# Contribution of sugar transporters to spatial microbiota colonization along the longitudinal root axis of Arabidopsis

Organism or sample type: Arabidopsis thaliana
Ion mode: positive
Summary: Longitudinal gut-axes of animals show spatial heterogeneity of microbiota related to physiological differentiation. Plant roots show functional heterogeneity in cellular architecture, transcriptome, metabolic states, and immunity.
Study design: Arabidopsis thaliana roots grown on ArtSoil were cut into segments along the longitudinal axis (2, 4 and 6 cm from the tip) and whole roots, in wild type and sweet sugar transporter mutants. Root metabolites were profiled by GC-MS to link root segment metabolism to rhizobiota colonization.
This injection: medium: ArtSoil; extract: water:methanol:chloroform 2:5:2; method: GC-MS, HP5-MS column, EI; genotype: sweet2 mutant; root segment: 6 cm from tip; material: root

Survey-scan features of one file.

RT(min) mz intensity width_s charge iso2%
14.59 145.0 2.1e3 2 - -
14.59 271.0 2.0e3 2 - -
14.59 177.0 1.9e3 2 - -
14.59 291.0 1.9e3 3 - -
14.59 466.2 1.8e3 2 1 21
14.59 161.0 1.7e3 2 - -
14.59 227.0 1.6e3 2 - -
14.59 406.1 1.4e3 2 - -
14.59 376.1 1.3e3 2 - -
14.59 204.1 1.0e4 2 - -
14.59 72.0 9.7e3 2 - -
14.59 99.0 7.7e3 2 - -
14.59 159.0 7.2e3 2 - -
14.59 319.1 6.1e3 2 1 22
14.59 143.0 6.1e3 2 - -
14.59 263.1 5.9e3 2 - -
14.59 215.0 4.6e3 2 - -
14.59 186.1 4.1e3 2 - -
14.59 229.1 4.0e3 2 - -
14.59 230.0 3.6e3 2 - -
14.59 302.1 3.5e3 2 - -
14.59 70.0 3.2e3 2 - -
14.59 160.0 2.8e3 2 - -
14.59 199.0 2.7e3 2 - -
14.59 118.0 2.3e3 2 - -
14.59 197.0 2.1e3 3 - -
14.59 185.0 2.1e3 2 - -
14.59 144.0 2.0e3 2 - -
14.59 272.0 1.8e3 1 - -
14.59 170.1 1.7e3 2 - -
14.59 232.0 1.7e3 2 - -
14.59 241.1 1.6e3 2 - -
14.59 304.1 1.4e3 2 - -
14.59 341.0 1.4e3 2 - -
14.60 172.1 1.2e4 2 - -
14.60 258.1 1.2e4 2 - -
14.60 317.1 1.1e4 2 - -
14.60 174.0 1.1e4 2 - -
14.60 202.0 1.0e4 2 - -
14.60 262.1 9.8e3 2 - -
